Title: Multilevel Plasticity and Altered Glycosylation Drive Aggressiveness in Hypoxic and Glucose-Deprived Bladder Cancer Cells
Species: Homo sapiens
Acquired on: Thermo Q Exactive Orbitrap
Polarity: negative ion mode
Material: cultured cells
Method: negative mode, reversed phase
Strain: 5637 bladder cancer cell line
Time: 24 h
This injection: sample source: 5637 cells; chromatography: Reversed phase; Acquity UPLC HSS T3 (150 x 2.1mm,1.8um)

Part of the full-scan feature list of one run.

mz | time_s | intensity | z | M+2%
230.9645 | 193 | 1.1e5 | - | -
175.8734 | 193 | 1.1e5 | - | -
193.0504 | 193 | 1.0e5 | - | -
326.8434 | 193 | 7.8e4 | - | -
316.8258 | 193 | 7.1e4 | - | -
280.9416 | 194 | 3.9e5 | - | -
122.9871 | 194 | 2.0e5 | - | -
408.7899 | 194 | 1.2e5 | - | -
183.1024 | 194 | 1.2e5 | - | -
290.9350 | 194 | 1.1e5 | - | -
146.9480 | 194 | 9.0e4 | - | -
302.9800 | 194 | 8.4e4 | - | -
270.9130 | 194 | 6.7e4 | - | -
173.1180 | 195 | 5.4e5 | - | -
242.0408 | 195 | 3.6e5 | - | -
190.9353 | 195 | 1.0e5 | - | -
298.8360 | 197 | 5.1e5 | - | -
167.9727 | 197 | 4.1e5 | - | -
329.1915 | 197 | 3.1e5 | - | -
245.9509 | 197 | 1.7e5 | - | -
192.9325 | 197 | 1.5e5 | - | -
370.8391 | 197 | 1.3e5 | - | -
242.9168 | 197 | 1.2e5 | - | -
308.7706 | 197 | 8.8e4 | - | -
289.8864 | 197 | 8.2e4 | - | -
75.0076 | 197 | 7.5e4 | - | -
240.8795 | 198 | 2.9e5 | - | -
174.9475 | 198 | 1.7e5 | - | -
174.9681 | 198 | 1.6e5 | - | -
316.8021 | 198 | 1.6e5 | - | -
100.9525 | 198 | 1.0e5 | - | -
187.8762 | 198 | 8.8e4 | - | -
185.9391 | 198 | 6.1e4 | - | -
178.9896 | 199 | 1.8e5 | - | -
178.9695 | 199 | 1.5e5 | - | -
214.8981 | 199 | 1.2e5 | - | -
214.8694 | 199 | 1.1e5 | - | -
190.9434 | 199 | 9.4e4 | - | -
199.0975 | 199 | 8.9e4 | - | -
190.9193 | 199 | 7.3e4 | - | -
155.1072 | 201 | 1.8e5 | - | -
322.8919 | 201 | 8.9e4 | - | -
317.0338 | 201 | 8.3e4 | - | -
296.8313 | 201 | 7.3e4 | - | -
227.0928 | 202 | 3.5e5 | - | -
258.1719 | 202 | 2.3e5 | - | -
181.0538 | 202 | 1.2e5 | - | -
150.9204 | 202 | 7.2e4 | - | -
176.9690 | 202 | 6.6e4 | - | -
129.9906 | 202 | 6.2e4 | - | -
270.9298 | 202 | 6.0e4 | - | -
245.0123 | 203 | 2.6e5 | - | -
275.0459 | 203 | 1.8e5 | - | -
191.9286 | 203 | 1.6e5 | - | -
222.8994 | 203 | 7.6e4 | - | -
101.0598 | 203 | 6.0e4 | - | -
233.0616 | 205 | 1.0e5 | - | -
243.1243 | 205 | 8.9e4 | - | -
264.9640 | 205 | 7.5e4 | - | -
189.8433 | 205 | 7.1e4 | - | -
198.9076 | 205 | 6.4e4 | - | -
250.9881 | 206 | 1.8e5 | - | -
266.9606 | 206 | 1.7e5 | - | -
267.9221 | 206 | 1.4e5 | - | -
155.0708 | 206 | 1.1e5 | - | -
255.0099 | 206 | 9.7e4 | - | -
257.1039 | 206 | 8.3e4 | - | -
101.9239 | 207 | 7.8e4 | - | -
326.8433 | 207 | 7.6e4 | - | -
191.9323 | 209 | 2.8e5 | - | -
287.7994 | 209 | 2.6e5 | - | -
252.8302 | 209 | 1.2e5 | - | -
216.8853 | 209 | 8.9e4 | - | -
120.8980 | 209 | 8.4e4 | - | -
224.9511 | 209 | 8.1e4 | - | -
222.8637 | 209 | 7.5e4 | - | -
124.8850 | 209 | 7.0e4 | - | -
163.8391 | 210 | 6.8e4 | - | -
202.0090 | 210 | 6.7e4 | - | -
151.0395 | 211 | 4.7e5 | - | -
280.9988 | 211 | 1.4e5 | - | -
190.9133 | 211 | 8.9e4 | - | -
412.8390 | 211 | 6.9e4 | - | -
380.8669 | 212 | 3.3e5 | - | -
214.8994 | 212 | 1.1e5 | - | -
134.9138 | 212 | 8.1e4 | - | -
387.8422 | 212 | 7.3e4 | - | -
183.0035 | 214 | 3.1e5 | - | -
112.9906 | 214 | 1.6e5 | - | -
317.8811 | 214 | 1.0e5 | - | -
464.8235 | 214 | 8.5e4 | - | -
290.8042 | 214 | 8.1e4 | - | -
270.9636 | 215 | 3.8e5 | - | -
298.9587 | 215 | 2.2e5 | - | -
321.8902 | 215 | 1.9e5 | - | -
282.9143 | 215 | 1.4e5 | - | -
397.8569 | 215 | 1.2e5 | - | -
220.9624 | 215 | 8.7e4 | - | -
248.9134 | 215 | 8.0e4 | - | -
207.9761 | 215 | 5.8e4 | - | -
